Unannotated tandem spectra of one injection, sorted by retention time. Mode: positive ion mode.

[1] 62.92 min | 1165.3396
1165.3430,1.000|1116.3065,0.306|1130.3799,0.129|1115.5438,0.091|431.1027,0.091|430.0843,0.068|
355.1661,0.054|357.0249,0.054|433.0835,0.053|356.0896,0.046|432.1069,0.045|429.2043,0.041|
505.2120,0.036|358.1337,0.028|1114.5889,0.024|281.0932,0.021|506.2101,0.021|359.0613,0.020|
343.0939,0.017|504.2614,0.017|371.0680,0.015|1113.9142,0.013|579.1467,0.013|653.3775,0.013|
503.2025,0.011|360.0843,0.011|283.2025,0.011|655.5238,0.010

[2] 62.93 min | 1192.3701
1129.2842,1.000|357.1225,0.957|431.1974,0.941|429.2166,0.884|355.0958,0.807|430.0538,0.739|
356.0572,0.516|341.0699,0.360|447.1743,0.359|1115.3025,0.332|343.1350,0.276|432.2959,0.258|
578.2783,0.255|281.1136,0.226|1113.8035,0.223|282.0818,0.223|507.1120,0.214|342.0117,0.206|
651.4151,0.187|358.1826,0.183|579.3353,0.180|373.2791,0.175|645.7256,0.164|268.9469,0.156|
326.9492,0.154|563.3114,0.150|267.0779,0.143|296.1296,0.135

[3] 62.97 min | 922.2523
236.9517,1.000|311.0338,0.167|429.0635,0.115|355.0110,0.113|445.0950,0.099|607.1991,0.093|
371.0240,0.090|206.9178,0.085|459.1586,0.076|385.1702,0.060|341.0209,0.057|281.0189,0.052|
533.1208,0.047|503.1636,0.040|266.9077,0.039|518.9880,0.038|205.0280,0.021|890.3125,0.020|
222.9758,0.014|889.1687,0.014|903.8760,0.011

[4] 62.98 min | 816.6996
184.0296,1.000|185.0058,0.152|798.7487,0.114|797.7477,0.050|185.9997,0.038|631.6670,0.015|
757.5900,0.010

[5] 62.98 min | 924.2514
237.0793,1.000|238.0794,0.223|239.0766,0.146|769.0831,0.051|521.1078,0.048|648.2412,0.046|
217.7969,0.044|185.2324,0.044|750.3502,0.043|381.3243,0.042|132.1385,0.042|816.4456,0.041|
126.8559,0.036

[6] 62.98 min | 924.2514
237.0008,1.000|237.9840,0.287|239.0649,0.241|371.1582,0.175|355.0763,0.121|311.1910,0.110|
206.9558,0.092|445.1945,0.088|429.1372,0.077|521.1213,0.074|373.1611,0.071|431.0214,0.065|
266.9293,0.065|372.1074,0.065|461.0552,0.064|533.1753,0.061|447.1242,0.049|342.9663,0.048|
281.1451,0.047|460.1066,0.044|282.0627,0.043|446.1440,0.043|385.0844,0.043|607.2271,0.041|
386.2500,0.041|535.1389,0.040|313.1443,0.040|609.3071,0.039

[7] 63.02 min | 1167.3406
1094.1553,1.000|112.0712,0.990|357.0880,0.987|129.9527,0.956|887.4008,0.943|335.7616,0.899|
478.0405,0.895|830.7780,0.895|91.8768,0.881|434.8055,0.881|132.9013,0.855|1152.2845,0.832|
1117.9390,0.736

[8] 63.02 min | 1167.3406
1167.3342,1.000|1118.2421,0.038|1132.4038,0.014|1117.3857,0.010|357.0392,0.009|431.0963,0.005

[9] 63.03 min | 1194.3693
1117.3300,1.000|355.2413,0.729|430.1362,0.630|432.1684,0.514|1176.2197,0.502|357.0977,0.430|
359.1293,0.411|281.0498,0.411|431.1317,0.400|433.1359,0.399|1131.3766,0.387|343.0625,0.377|
356.0765,0.360|342.1424,0.332|283.0783,0.302|358.1542,0.298|429.0139,0.268|1177.1223,0.251|
1134.9380,0.237|507.2850,0.196|505.1802,0.189|1116.7101,0.175|564.2064,0.172|344.9117,0.172|
251.0138,0.170|506.1077,0.166|1129.9349,0.150|373.0396,0.148

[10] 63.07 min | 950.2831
932.7667,1.000|889.9434,0.525|931.9199,0.525|810.6620,0.511|817.6318,0.322|933.7438,0.294|
886.8951,0.280|361.2303,0.263|873.1666,0.245|904.6855,0.210|459.2769,0.198|676.6697,0.196|
767.5074,0.195|429.1561,0.195|840.9045,0.192|615.5654,0.182|918.4670,0.179|903.9093,0.176|
922.1001,0.154|371.1081,0.143|651.0049,0.135|237.2022,0.130|440.5302,0.124|920.1638,0.118|
804.6562,0.116|855.5903,0.110|693.0498,0.108|872.5161,0.103

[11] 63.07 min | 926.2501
237.0103,1.000|238.0674,0.673|239.0144,0.624|311.0531,0.176|240.0116,0.149|866.6949,0.146|
313.1126,0.121|207.0081,0.107|611.1564,0.102|447.2002,0.102|370.9995,0.088|241.0119,0.084|
355.0933,0.080|535.3516,0.078|357.1477,0.076|283.1284,0.071|373.0676,0.070|461.2191,0.066|
429.0387,0.065|312.0819,0.064|521.2233,0.062|430.0752,0.060|449.1696,0.055|609.1941,0.055|
448.2355,0.052|431.3530,0.051|432.1374,0.050|537.2323,0.049

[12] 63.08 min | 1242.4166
1224.2260,1.000|1182.8105,0.394|1187.1647,0.357|835.9747,0.305|952.2681,0.275|1184.2496,0.243|
1209.8531,0.236|838.6383,0.224|1080.9650,0.194|735.5270,0.187|443.7263,0.174|810.7714,0.140|
1168.8662,0.139|660.1640,0.136|1078.8563,0.130|1197.2998,0.129|1181.5446,0.126|1225.3019,0.121|
776.4281,0.115|280.9999,0.107|997.9597,0.104|551.2003,0.103|1211.0527,0.100|847.1019,0.095|
807.4382,0.091|848.1057,0.089|1206.0795,0.089|934.9840,0.078

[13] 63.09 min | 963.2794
936.1501,1.000|416.0227,0.952|927.9265,0.889|946.0253,0.877|836.8425,0.840|902.7616,0.735|
511.5946,0.734|756.2229,0.682|678.2745,0.567|944.8004,0.512|843.6387,0.512|687.4575,0.507|
549.1083,0.501|263.3242,0.498|583.5262,0.487|904.5667,0.482|571.4330,0.467|909.6135,0.464|
691.6141,0.450|892.0914,0.448|837.5809,0.436|916.9463,0.423|534.5307,0.418|331.3776,0.372|
874.8827,0.357|389.3938,0.354|489.5955,0.339|464.4105,0.327

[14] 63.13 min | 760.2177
183.9712,1.000|505.0753,0.347|281.0014,0.305|393.2819,0.275|392.3315,0.262|741.6533,0.188|
283.0100,0.165|431.0536,0.156|364.2131,0.138|619.6213,0.134|281.9827,0.124|504.1254,0.118|
503.0616,0.109|365.2900,0.107|421.3297,0.087|429.0554,0.085|742.7841,0.081|420.3919,0.076|
367.3130,0.068|430.0776,0.067|368.3426,0.063|396.3406,0.060|618.6019,0.053|394.2982,0.048|
390.2768,0.047|184.8177,0.044|355.0773,0.042|341.0475,0.037

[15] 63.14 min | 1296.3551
1278.2504,1.000|1260.8662,0.881|1252.9227,0.411|1236.4460,0.402|1280.1924,0.287|845.2677,0.284|
1235.8069,0.280|372.0516,0.254|963.5912,0.211|912.6766,0.207|1264.6183,0.204|1266.2372,0.182|
619.5444,0.173|395.2612,0.167|923.8983,0.165|697.1625,0.148|1050.1382,0.148|1101.3546,0.144|
559.1706,0.140|1013.0596,0.135|813.6853,0.134|1040.5341,0.134|667.6829,0.129|1124.7874,0.129|
1130.3097,0.127|837.5314,0.120|1211.9528,0.119|357.0103,0.118

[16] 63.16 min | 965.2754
947.8275,1.000|946.9630,0.545|892.3976,0.319|930.0011,0.315|871.8040,0.311|906.8900,0.298|
684.2374,0.275|906.0416,0.249|902.6715,0.225|735.5231,0.221|802.6987,0.218|935.2804,0.200|
948.7668,0.189|342.1188,0.188|650.6735,0.174|624.4293,0.164|901.9344,0.162|877.8494,0.142|
312.3554,0.133|721.6913,0.132|459.9093,0.128|904.9209,0.127|919.8993,0.125|714.2888,0.124|
389.1912,0.122|880.8195,0.122|715.6117,0.122|556.6268,0.113

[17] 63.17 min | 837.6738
654.6129,1.000|146.9819,0.666|653.6035,0.299|632.6341,0.149|184.0733,0.141|778.6072,0.104|
652.5987,0.064|614.6164,0.047|655.6238,0.039|613.6106,0.025|147.9853,0.018|777.5964,0.017|
207.9979,0.013|148.9861,0.011

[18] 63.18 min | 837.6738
778.5765,1.000|777.7876,0.875|777.0728,0.110|654.6992,0.046|779.5159,0.039|653.7120,0.036|
652.6619,0.014

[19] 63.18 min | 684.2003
359.0286,1.000|341.0179,0.702|355.0698,0.551|221.0842,0.398|149.0449,0.343|225.0429,0.324|
285.0097,0.263|429.0885,0.251|239.0948,0.184|299.0619,0.162|281.0513,0.140|400.9848,0.119|
418.9952,0.074|167.0554,0.064|223.0633,0.060|475.0034,0.053|266.9991,0.049|282.2790,0.035|
207.0318,0.031|324.9862,0.031|118.0500,0.025|147.0659,0.025|295.1025,0.024|342.9971,0.024|
209.0113,0.022|415.0354,0.020|651.5534,0.020|666.6418,0.019

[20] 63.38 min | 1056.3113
371.1528,1.000|355.0841,0.923|445.1725,0.731|429.0836,0.728|341.0187,0.655|446.1352,0.624|
430.0832,0.607|356.0811,0.579|281.0638,0.442|342.0181,0.361|520.1604,0.295|372.1141,0.278|
267.0307,0.261|1040.0220,0.208|1039.1699,0.197|282.0064,0.185|325.0027,0.149|503.1409,0.142|
251.0034,0.136|747.6555,0.115|504.1143,0.106|326.0193,0.099|265.0235,0.090|519.2960,0.083|
847.5327,0.080|415.4363,0.078|282.9364,0.076|252.0886,0.069

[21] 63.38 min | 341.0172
341.0180,1.000|324.9868,0.683|91.0574,0.027

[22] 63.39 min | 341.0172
325.0149,1.000|326.0531,0.522|323.2995,0.213|281.3276,0.158|322.2910,0.096|183.1697,0.065|
295.2639,0.055|279.2907,0.050|211.1585,0.043|299.3702,0.040|267.3153,0.034|221.1665,0.026|
240.2845,0.024|173.1642,0.024|263.1202,0.022|253.2808,0.021|109.0721,0.020|121.1397,0.020|
327.0552,0.019|298.2892,0.018|151.0832,0.018|296.1686,0.017|215.2054,0.017|259.8452,0.016|
235.2005,0.016|191.1469,0.014|229.2559,0.014|294.2984,0.014

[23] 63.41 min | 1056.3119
371.1407,1.000|355.1083,0.951|445.2145,0.761|429.0742,0.518|341.0938,0.487|266.9605,0.340|
280.9612,0.234|503.1058,0.211|519.2668,0.194|1037.9397,0.157|324.9997,0.147|250.9348,0.117|
356.1240,0.100|996.7445,0.072|1038.6738,0.068|429.7715,0.061|431.0860,0.061|415.0393,0.055|
327.0967,0.048|815.3131,0.041|265.0442,0.039|222.9659,0.036|248.9594,0.034|505.2318,0.030|
839.8215,0.028|299.0958,0.027|1039.5753,0.027|1008.2461,0.025

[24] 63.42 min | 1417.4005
1401.3740,1.000|1287.1646,0.946|431.0831,0.702|1399.3955,0.611|1103.2036,0.530|1093.2198,0.439|
666.6145,0.357|953.2290,0.355|1387.5549,0.306|1269.4333,0.302|1402.3295,0.275|300.9721,0.252|
1133.2164,0.246|1193.4767,0.185

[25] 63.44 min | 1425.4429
1407.4388,1.000|1037.4293,0.398|1365.1667,0.396|1277.2559,0.382|1366.2531,0.332|802.6047,0.302|
1185.3389,0.290|592.2505,0.286|1095.7584,0.266|1128.1261,0.223|889.2539,0.161|1345.9037,0.117|
1389.4459,0.101

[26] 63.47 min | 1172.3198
1114.7399,1.000|1154.9323,0.600|1113.3860,0.588|1155.9023,0.530|785.8458,0.499|951.6150,0.452|
503.2896,0.437|1056.0553,0.366|870.0923,0.357|871.6395,0.333|352.2727,0.311|989.5271,0.303|
634.4198,0.303|1088.9764,0.284|1044.2974,0.274|1011.6467,0.264|716.6175,0.236|937.1028,0.234|
932.9229,0.230|787.7981,0.228|979.6138,0.228|530.5444,0.225|712.0414,0.224|836.0066,0.221|
982.7769,0.215|1073.9669,0.214|409.1683,0.214|985.9080,0.213

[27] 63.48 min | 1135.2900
371.1305,1.000|373.0844,0.986|357.0288,0.964|447.0599,0.942|372.0936,0.887|355.0438,0.720|
446.1219,0.698|342.9594,0.681|356.1031,0.672|358.1022,0.667|448.0974,0.630|431.0695,0.592|
374.0981,0.549|432.1701,0.534|445.0560,0.475|430.0129,0.468|266.9583,0.400|341.9391,0.382|
341.0112,0.359|282.9024,0.340|429.0737,0.339|281.0133,0.333|343.9820,0.308|449.2074,0.295|
521.0981,0.251|505.1705,0.237|281.9485,0.231|359.1082,0.230

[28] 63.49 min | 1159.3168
445.2297,1.000|371.0930,0.760|355.1613,0.619|341.0433,0.532|1141.0549,0.525|430.2559,0.489|
446.1732,0.438|281.1345,0.393|341.9716,0.383|372.0980,0.375|356.1330,0.358|267.0332,0.336|
282.0468,0.282|429.1064,0.267|401.0233,0.257|997.7561,0.254|503.3208,0.209|810.7471,0.198|
504.1544,0.197|607.7089,0.193|1025.0758,0.192|325.1122,0.178|1098.1215,0.175|490.0782,0.167|
836.8916,0.166|561.9471,0.164|602.1392,0.163|519.1904,0.157

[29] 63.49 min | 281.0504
281.0514,1.000|265.0198,0.119|266.9994,0.022|266.0197,0.012|251.0056,0.006|123.1176,0.005

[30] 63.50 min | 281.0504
263.1856,1.000|245.2550,0.106|221.2224,0.101|207.1542,0.095|223.2285,0.076|264.2515,0.074|
193.1713,0.048|219.2036,0.041|153.0929,0.039|113.1436,0.038|149.1072,0.036|239.2159,0.033|
139.1656,0.025|203.1902,0.025|195.1508,0.022|238.2524,0.019|147.1449,0.017|197.1095,0.014|
183.1512,0.014|236.1875,0.013|220.1908,0.013|137.1188,0.013|141.0098,0.012|267.0311,0.011|
206.1501,0.011|194.1684,0.011

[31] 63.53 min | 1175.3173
355.0980,1.000|1071.2904,0.824|341.1512,0.749|789.5856,0.621|1103.0497,0.617|895.9353,0.615|
801.6157,0.559|1046.5463,0.507|826.7656,0.501|997.8635,0.499|809.8395,0.448|783.6304,0.419|
1089.8524,0.407|846.6494,0.402|1048.0568,0.391|518.6242,0.382|888.7367,0.379|1012.8719,0.360|
1101.0393,0.311|615.4576,0.288|1145.5050,0.286|1034.1356,0.279|838.6726,0.278|835.7881,0.268|
1112.4634,0.260|637.4363,0.260|1014.7920,0.249|743.7955,0.237

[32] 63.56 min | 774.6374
184.0120,1.000|633.6564,0.695|731.5316,0.142|774.6273,0.111|756.7122,0.086|650.6335,0.059|
390.2810,0.051|518.3506,0.018|385.3384,0.017|714.6498,0.017|632.7298,0.015|185.0663,0.014|
634.5474,0.014|651.5505,0.012|536.4465,0.012|755.8522,0.011|715.6146,0.010

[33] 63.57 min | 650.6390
632.6347,1.000|284.2952,0.363|266.2846,0.185|302.3058,0.081|614.6237,0.064|366.3733,0.032|
95.0858,0.028|650.6484,0.024|349.3467,0.023|109.1014,0.021|97.1014,0.018|254.2843,0.015|
123.1170,0.012|331.3370,0.010

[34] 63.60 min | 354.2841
103.0459,1.000|175.0803,0.683|267.0181,0.530|337.2375,0.354|336.3600,0.056|339.0734,0.031|
285.0734,0.027|309.2971,0.014|269.1040,0.011|335.3509,0.010|119.1436,0.010

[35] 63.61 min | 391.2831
279.1158,1.000|148.9804,0.850|113.0681,0.350|260.9680,0.207|166.9823,0.202|373.3015,0.088|
280.0349,0.019|374.2766,0.016|233.1182,0.015|289.2131,0.012|251.0879,0.011|275.0859,0.011|
355.4127,0.011

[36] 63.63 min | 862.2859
237.0791,1.000|184.0732,0.107|207.9979,0.106|678.6158,0.096|146.9817,0.089|223.0635,0.065|
120.9663,0.052|311.0979,0.043|679.6215,0.036|225.0431,0.028|149.0443,0.019|281.0490,0.017|
221.0847,0.017|299.0624,0.016|163.0616,0.014|207.0312,0.014|110.0212,0.012|655.5709,0.011|
207.0670,0.011|638.6183,0.011

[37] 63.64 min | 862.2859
236.9815,1.000|802.6415,0.791|803.6193,0.707|677.5664,0.150|311.0279,0.129|355.0373,0.117|
775.5310,0.109|206.9630,0.108|679.6497,0.098|371.0323,0.094|655.5895,0.085|844.6622,0.078|
385.0821,0.070|607.1677,0.068|445.1614,0.068|678.5999,0.065|459.0721,0.064|533.0870,0.055|
843.8401,0.047|519.0961,0.042|429.0555,0.042|341.0302,0.040|764.6506,0.038|184.0101,0.038|
774.6704,0.037|818.5901,0.036|721.7087,0.036|681.2505,0.035

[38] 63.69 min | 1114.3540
429.1340,1.000|355.1274,0.695|1096.1198,0.636|503.2062,0.486|1037.5747,0.456|371.0504,0.429|
1055.0186,0.379|1054.0817,0.340|631.5859,0.314|1036.7397,0.314|577.4335,0.311|1097.0890,0.273|
341.0231,0.272|281.0500,0.265|835.7593,0.239|1069.1335,0.230|445.2145,0.225|836.8462,0.205|
593.3451,0.189|1026.2252,0.152|1085.7339,0.142|1056.9778,0.141|768.6239,0.137|519.2975,0.130|
430.1201,0.123|803.0973,0.120|1083.8687,0.120|416.2256,0.118

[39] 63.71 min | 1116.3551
1067.3196,1.000|429.1190,0.693|1099.0200,0.496|371.1537,0.425|355.1298,0.415|281.0537,0.388|
1039.3319,0.345|445.1620,0.286|727.4645,0.270|1034.7498,0.267|356.2065,0.258|1098.0990,0.252|
503.2018,0.249|504.1909,0.249|430.0774,0.226|578.2496,0.208|1013.0924,0.207|266.9548,0.198|
505.2810,0.196|1081.0582,0.169|790.7421,0.161|341.1404,0.157|562.9659,0.157|357.0650,0.150|
579.1856,0.141|444.4973,0.141|809.7509,0.140|461.0389,0.139

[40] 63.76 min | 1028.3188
237.0791,1.000|238.0797,0.224|239.0759,0.164|311.0981,0.060|163.0603,0.051|223.0635,0.043|
149.0446,0.024|225.0436,0.022|299.0624,0.020|221.0853,0.016|313.0984,0.014|207.0689,0.013|
312.0981,0.012|281.0498,0.011

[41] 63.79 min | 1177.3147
1159.1093,1.000|835.8359,0.579|430.2404,0.544|1160.1602,0.495|1141.0433,0.483|281.0583,0.478|
1118.1951,0.459|1078.3169,0.428|1010.1110,0.368|777.6968,0.364|673.5119,0.356|1161.1279,0.343|
1111.9261,0.332|643.5232,0.331|914.8381,0.316|552.5797,0.306|836.8665,0.300|327.1123,0.299|
637.2118,0.290|911.7656,0.286|994.7195,0.284|963.9171,0.276|1089.9701,0.261|1031.9413,0.259|
1014.7190,0.243|355.1668,0.239|282.0811,0.234|1061.7909,0.232

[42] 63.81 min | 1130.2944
355.0701,1.000|359.0289,0.609|285.0099,0.509|341.0186,0.351|281.0514,0.334|299.0618,0.318|
149.0452,0.169|223.0634,0.130|429.0888,0.097|266.9973,0.096|225.0439,0.081|582.9669,0.068|
704.6942,0.067|322.1196,0.066|364.3171,0.065|268.9804,0.063|1033.2010,0.060|462.1181,0.057|
293.0480,0.054|582.4151,0.052|143.8421,0.052|188.9385,0.051|211.1610,0.051|252.9893,0.049

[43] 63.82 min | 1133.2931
356.1540,1.000|371.0869,0.932|355.0311,0.835|343.0809,0.578|445.1848,0.563|446.2136,0.538|
340.9992,0.498|372.1577,0.490|430.1535,0.485|447.1835,0.446|429.1689,0.409|342.0434,0.391|
373.0092,0.383|432.1022,0.351|281.0529,0.338|431.0719,0.321|357.0970,0.313|448.1180,0.283|
374.2494,0.278|268.0618,0.266|250.9070,0.257|358.1224,0.242|282.0022,0.240|326.8838,0.226|
267.0195,0.205|325.8822,0.192|520.3380,0.174|268.9383,0.170

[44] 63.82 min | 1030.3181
237.0791,1.000|239.0759,0.436|238.0796,0.424|223.0641,0.070|240.0784,0.065|163.0602,0.053|
225.0533,0.029|221.0826,0.029|641.7145,0.028|450.4677,0.027|241.0754,0.027|535.3729,0.025|
128.9939,0.023|1002.6868,0.023|142.1823,0.023|598.4050,0.022|213.9668,0.022|261.0222,0.021|
834.5908,0.020|361.3275,0.020|270.0858,0.019|112.8903,0.019|90.1279,0.019

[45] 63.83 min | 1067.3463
1012.6350,1.000|461.4778,0.747|635.5282,0.500|1051.0873,0.446|1011.6630,0.440|923.5227,0.417|
529.2712,0.411|551.0430,0.410|430.2797,0.407|861.0265,0.347|338.1322,0.340|801.4894,0.299|
951.0605,0.296|652.7874,0.284|967.6632,0.262|1023.8263,0.260|428.2815,0.259|713.0947,0.259|
494.2235,0.235|1008.6558,0.228|1024.8232,0.218|1010.7850,0.218|1023.1470,0.211|837.8198,0.209|
636.6580,0.202|628.5448,0.196|783.7494,0.128|787.0648,0.126

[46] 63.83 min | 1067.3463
758.6204,1.000|757.4984,0.909|836.6019,0.894|1049.0769,0.868|1011.6256,0.688|568.1274,0.547|
1050.1290,0.546|1007.6656,0.532|925.0923,0.449|801.4359,0.434|730.6317,0.375|833.6127,0.335|
1008.9238,0.330|703.5311,0.322|785.7808,0.293|1006.1346,0.275|835.7085,0.257|746.6980,0.255|
810.5359,0.252|883.7719,0.251|501.8435,0.236|971.2676,0.235|955.4182,0.227|808.7784,0.224|
825.7054,0.219|982.6234,0.195|342.9614,0.190|815.3635,0.181

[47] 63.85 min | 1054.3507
978.2939,1.000|985.3148,0.338|977.4598,0.222|871.6974,0.185|995.5281,0.173|881.9010,0.153|
429.1158,0.150|1037.0654,0.136|459.3899,0.127|684.8023,0.124|680.5438,0.108|1037.9077,0.099|
924.8270,0.095|384.2629,0.094|403.4446,0.087|697.1402,0.084|727.6041,0.072|341.3100,0.055|
265.0507,0.041|979.2968,0.040|504.1710,0.039|355.1069,0.036

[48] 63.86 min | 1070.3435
429.1030,1.000|445.2198,0.661|503.1490,0.439|341.0991,0.406|355.1104,0.378|371.1884,0.351|
796.8326,0.249|369.3461,0.229|993.1646,0.199|1024.9187,0.185|281.1405,0.181|519.3690,0.159|
441.3266,0.145|1021.3567,0.143|379.3837,0.143|740.8927,0.129|897.9822,0.128|1052.0092,0.127|
754.8041,0.123|798.7233,0.121|1040.3416,0.120|444.3944,0.118|884.8920,0.116|251.1057,0.113|
524.6448,0.113|1010.2491,0.112|284.8365,0.111|823.9071,0.111

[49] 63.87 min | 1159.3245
355.1317,1.000|445.2026,0.827|1112.3779,0.792|429.1592,0.755|341.0599,0.645|1126.2382,0.475|
430.1627,0.460|447.1326,0.394|356.0056,0.330|342.9811,0.319|357.1758,0.280|741.3792,0.250|
1143.2224,0.244|267.0543,0.242|970.8890,0.238|268.1100,0.214|415.3697,0.200|520.1693,0.185|
788.7424,0.182|341.9552,0.180|327.0492,0.179|1081.8511,0.178|1080.1918,0.177|281.0372,0.171|
446.1003,0.167|431.0491,0.166|1144.1033,0.162|637.0238,0.160

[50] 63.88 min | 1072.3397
355.0698,1.000|447.1912,0.886|371.1164,0.715|445.1175,0.659|340.9851,0.515|356.0975,0.479|
431.2086,0.469|1055.2970,0.346|503.1985,0.342|357.1559,0.319|429.1230,0.318|342.0955,0.297|
248.9652,0.289|520.4483,0.274|343.0107,0.262|267.0073,0.250|372.1397,0.247|891.2178,0.234|
446.1507,0.190|1037.2069,0.167|461.3824,0.161|430.1135,0.156|281.1877,0.156|282.0774,0.155|
791.7711,0.139|505.2636,0.134|743.0337,0.113|285.9944,0.112

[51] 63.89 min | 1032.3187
237.0791,1.000|239.0757,0.747|238.0795,0.558|240.0778,0.196|241.0725,0.085|313.0937,0.065|
163.0602,0.053|223.0617,0.044|311.0965,0.040|312.1007,0.037|664.4846,0.035|989.9041,0.033|
720.9196,0.033|461.4950,0.031|1013.0858,0.030|559.1509,0.029|284.0531,0.029|375.8681,0.029|
717.8916,0.028|667.2726,0.028|571.2738,0.028|689.4883,0.028|157.9697,0.027|876.1904,0.027|
666.7471,0.025

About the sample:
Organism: Mus musculus
Acquired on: LTQ Orbitrap Velos Pro
Preparation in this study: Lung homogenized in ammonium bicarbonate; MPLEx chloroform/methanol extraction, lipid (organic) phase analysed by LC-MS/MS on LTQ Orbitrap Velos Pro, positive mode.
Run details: method: lipidomics LC-MS/MS positive mode, LTQ Orbitrap Velos Pro; material: lung; time: 2 days
Study: Mouse lung lipidomics response to a wild type infectious clone of H7N9 Influenza virus and mutants
